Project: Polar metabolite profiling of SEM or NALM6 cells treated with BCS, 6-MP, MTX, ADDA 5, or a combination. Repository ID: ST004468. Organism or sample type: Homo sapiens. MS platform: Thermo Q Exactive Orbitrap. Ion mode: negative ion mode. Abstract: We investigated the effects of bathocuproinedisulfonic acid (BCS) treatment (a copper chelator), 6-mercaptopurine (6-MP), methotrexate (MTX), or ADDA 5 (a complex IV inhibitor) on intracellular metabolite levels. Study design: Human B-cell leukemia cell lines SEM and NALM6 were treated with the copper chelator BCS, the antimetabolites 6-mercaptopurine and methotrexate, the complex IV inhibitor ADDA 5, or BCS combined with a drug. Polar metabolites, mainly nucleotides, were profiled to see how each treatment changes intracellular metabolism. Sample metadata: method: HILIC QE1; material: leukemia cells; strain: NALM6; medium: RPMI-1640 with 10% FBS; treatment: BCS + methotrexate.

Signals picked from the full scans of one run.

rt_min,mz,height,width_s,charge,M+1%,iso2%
4.47,257.964,9.6e6,6,-,-,-
4.47,124.994,9.0e6,11,-,-,-
4.50,394.965,2.7e9,7,-,-,-
4.50,306.986,7.4e8,7,1,12,8
4.50,350.976,1.4e8,7,1,13,10
4.50,276.988,5.3e7,7,-,-,-
4.50,397.964,3.6e7,7,1,13,-
4.50,87.884,1.5e7,8,-,-,-
4.50,245.972,1.3e7,5,-,-,-
4.50,261.996,7.3e6,8,-,-,-
4.55,244.973,1.4e7,5,-,-,-
4.55,257.964,9.6e6,10,-,-,-
4.55,228.979,7.3e6,5,-,-,-
4.57,260.993,3.5e7,8,1,16,9
4.58,394.966,3.1e9,4,1,16,8
4.58,306.986,8.7e8,4,1,12,9
4.58,153.997,6.2e8,22,1,7,5
4.58,350.976,1.5e8,4,1,13,7
4.58,276.988,6.0e7,4,1,8,11
4.58,106.996,9.0e6,22,-,-,-
4.58,301.011,9.0e6,3,-,-,-
4.58,277.996,7.2e6,7,-,-,-
4.58,245.972,7.1e6,5,-,-,-
4.60,213.982,1.3e7,5,-,-,-
4.63,258.000,8.5e6,7,-,-,-
4.65,231.983,1.7e7,13,-,-,-
4.66,138.986,5.1e8,22,1,6,-
4.66,197.987,1.7e8,24,1,7,4
4.66,110.991,1.3e8,21,1,6,-
4.66,122.991,4.4e7,22,1,5,4
4.66,205.987,4.2e7,22,-,-,-
4.66,138.020,3.3e7,22,-,-,-
4.66,196.979,3.1e7,19,-,-,-
4.66,200.018,2.8e7,22,-,-,-
4.66,168.984,2.6e7,22,-,-,-
4.66,199.010,2.2e7,22,1,12,-
4.66,257.971,2.1e7,13,-,-,-
4.66,217.987,1.9e7,22,-,-,-
4.66,228.013,1.8e7,11,1,15,-
4.66,213.992,1.6e7,21,-,-,-
4.66,216.979,1.4e7,22,-,-,-
4.66,244.974,1.2e7,8,-,-,-
4.66,230.982,1.2e7,9,-,-,-
4.66,172.023,1.1e7,8,-,-,-
4.66,203.995,9.0e6,21,-,-,-
4.66,201.992,8.2e6,14,-,-,-
4.66,201.002,8.1e6,19,-,-,-
4.66,171.988,7.7e6,19,-,-,-
4.66,189.992,7.4e6,21,-,-,-
4.66,215.995,7.3e6,21,-,-,-
4.68,123.999,1.2e7,14,-,-,-
4.68,245.972,1.2e7,3,-,-,-
4.68,170.995,9.5e6,22,-,-,-
4.74,130.087,1.9e7,13,-,-,-
4.74,245.972,1.9e7,3,-,-,-
4.74,181.992,1.0e7,16,-,-,-
4.74,625.950,8.6e6,3,1,18,13
4.74,138.002,8.5e6,14,-,-,-
4.74,641.945,8.1e6,4,1,27,12
4.74,182.010,7.8e6,146,-,-,-
4.76,147.030,1.2e7,8,-,-,-
4.82,89.025,1.1e7,18,-,-,-
4.82,335.017,9.2e6,10,1,14,8
4.84,362.994,7.1e6,5,-,-,-
4.92,275.014,9.1e6,6,-,-,-
4.92,335.017,7.7e6,5,-,-,-
5.00,394.966,1.8e8,4,1,16,8
5.00,257.982,1.0e8,3,1,13,10
5.00,306.986,3.0e7,3,1,13,-
5.00,138.986,1.4e7,6,-,-,-
5.00,275.014,1.1e7,4,1,14,-
5.00,362.994,7.7e6,4,1,19,-
5.08,394.965,4.5e8,3,1,17,9
5.08,257.982,1.3e8,3,1,14,12
5.08,306.986,7.4e7,3,1,11,9
5.08,228.013,1.1e7,22,-,-,-
5.08,335.017,8.6e6,3,1,19,10
5.08,229.987,7.1e6,3,1,12,19
5.11,129.019,1.1e7,6,-,-,-
5.32,89.025,1.3e7,13,1,3,-
5.38,233.031,9.3e6,18,1,10,-
5.48,758.967,1.1e7,14,1,35,-
5.48,228.013,8.7e6,6,1,13,6
5.48,112.988,7.2e6,5,-,-,-
5.51,153.997,7.9e7,10,-,-,-
5.51,362.994,7.6e7,4,1,15,10
5.51,275.014,7.5e7,4,1,11,4
5.51,110.958,4.9e7,10,-,-,-
5.51,233.031,2.2e7,5,1,9,-
5.51,391.034,2.2e7,4,1,13,4
5.51,555.021,1.2e7,4,1,21,6
5.51,269.040,1.2e7,4,1,14,5
5.51,382.966,7.6e6,3,1,13,10
5.51,537.010,7.4e6,3,1,20,-
5.56,394.966,2.3e8,3,1,15,8
5.56,275.014,4.6e7,3,-,-,-
5.56,306.986,3.2e7,3,1,12,-
5.56,257.982,2.4e7,3,1,14,-
5.56,233.031,2.2e7,3,1,10,2
5.56,391.033,1.4e7,3,1,12,-
5.56,555.021,1.2e7,3,-,-,-
5.56,269.039,7.5e6,3,-,-,-
5.65,129.019,6.9e7,18,1,6,-
5.65,362.994,5.7e7,4,1,15,-
5.65,275.014,5.3e7,3,1,12,4
5.65,142.999,4.8e7,21,1,5,1
5.65,191.020,3.4e7,19,1,7,-
5.65,233.030,3.3e7,3,1,9,1
5.65,110.958,2.1e7,5,-,-,-
5.65,112.988,1.9e7,18,1,4,-
5.65,99.009,1.6e7,13,1,4,-
5.65,111.009,1.6e7,10,1,6,-
5.65,391.033,1.3e7,3,1,13,-
5.65,347.026,9.6e6,4,1,11,2
5.65,228.013,8.4e6,5,1,16,6
5.65,190.036,7.9e6,18,-,-,-
5.65,382.966,7.1e6,3,-,-,-
5.67,174.017,9.0e6,5,-,-,-
5.70,233.031,2.3e7,3,1,8,-
5.70,257.982,1.7e7,8,1,13,14
5.83,275.014,3.2e7,9,1,12,-
5.83,362.994,2.9e7,9,1,16,-
5.83,395.968,1.8e7,16,-,-,-
5.83,306.986,1.7e7,8,1,12,8
5.83,396.961,8.8e6,16,-,-,-
5.83,128.035,7.1e6,6,-,-,-
5.89,114.056,1.5e7,10,1,6,-
5.91,382.966,1.5e7,6,-,-,-
5.91,128.036,9.9e6,18,-,-,-
5.91,145.014,9.6e6,38,-,-,-
5.99,394.966,1.2e8,3,1,17,8
5.99,364.991,1.1e8,3,1,16,7
5.99,173.009,6.4e7,14,1,7,1
5.99,153.997,5.6e7,21,-,-,-
5.99,275.014,3.4e7,3,1,11,3
5.99,249.062,3.0e7,3,1,12,2
5.99,362.994,2.8e7,3,1,16,-
5.99,306.986,2.1e7,3,1,12,9
5.99,382.966,2.0e7,3,1,14,8
5.99,114.056,1.4e7,10,-,-,-
5.99,233.031,1.1e7,4,1,8,-
5.99,141.020,1.0e7,11,1,5,-
5.99,111.009,1.0e7,16,1,8,-
5.99,189.021,9.4e6,11,-,-,-
5.99,231.051,9.4e6,3,1,8,8
5.99,518.964,9.1e6,3,1,21,12
5.99,298.003,9.0e6,3,1,10,5
5.99,101.025,9.0e6,29,1,5,-
5.99,335.063,8.3e6,3,1,13,-
5.99,89.025,8.2e6,16,-,-,-
6.02,115.004,2.1e7,14,1,5,-
6.07,105.019,1.4e8,6,1,3,1
6.07,129.020,4.9e7,29,1,6,1
6.07,75.009,2.8e7,8,-,-,-
6.07,383.048,1.1e7,10,1,14,-
6.09,274.001,1.1e7,10,1,11,36
6.13,141.020,7.3e6,21,-,-,-
6.21,261.062,4.6e7,16,1,12,2
6.21,257.982,3.0e7,27,1,13,14
6.21,171.030,1.3e7,22,1,8,-
6.29,394.966,1.3e8,8,-,-,-
6.29,190.036,8.4e7,19,-,-,-
6.29,191.020,6.0e7,29,-,-,-
6.29,305.033,4.4e7,3,1,9,2
6.29,391.034,4.3e7,3,1,13,4
6.29,219.032,1.8e7,11,1,6,-
6.29,382.966,1.2e7,6,1,12,7
6.29,390.037,1.0e7,3,-,-,-
6.29,396.961,9.9e6,8,-,-,-
6.29,304.036,9.8e6,3,-,-,-
6.29,390.050,7.4e6,3,1,12,-
6.29,335.017,7.1e6,13,1,11,9
6.34,130.015,8.0e7,19,1,5,-
6.39,88.004,9.7e6,6,-,-,-
6.42,306.986,2.0e7,3,-,-,-
6.42,395.969,1.9e7,3,-,-,-
6.42,335.043,1.4e7,3,1,11,3
6.47,88.004,1.8e7,5,-,-,-
6.55,394.966,1.3e8,3,1,15,8
6.55,153.997,4.8e7,6,-,-,-
6.55,309.064,4.2e7,4,1,9,-
6.55,257.982,4.0e7,3,1,15,12
6.55,201.052,4.0e7,8,1,8,1
6.55,337.059,2.8e7,4,-,-,-
6.55,306.986,2.4e7,3,1,11,6
6.55,339.074,1.2e7,4,1,11,-
6.55,245.043,1.1e7,5,1,7,-
6.55,308.067,9.8e6,4,-,-,-
6.55,363.038,9.2e6,3,1,13,3
6.55,365.054,8.6e6,3,1,11,-
6.55,94.981,8.4e6,8,-,-,-
6.55,382.966,7.5e6,3,1,14,-
6.58,154.015,7.5e6,48,-,-,-
6.66,165.040,2.4e8,8,-,-,-
6.66,307.048,1.5e8,5,1,10,2
6.66,279.053,1.5e8,4,1,9,2
6.66,103.004,1.0e8,5,-,-,-
6.66,335.043,7.7e7,6,1,11,2
6.66,394.965,7.2e7,5,1,15,8
6.66,309.064,4.9e7,4,1,9,2
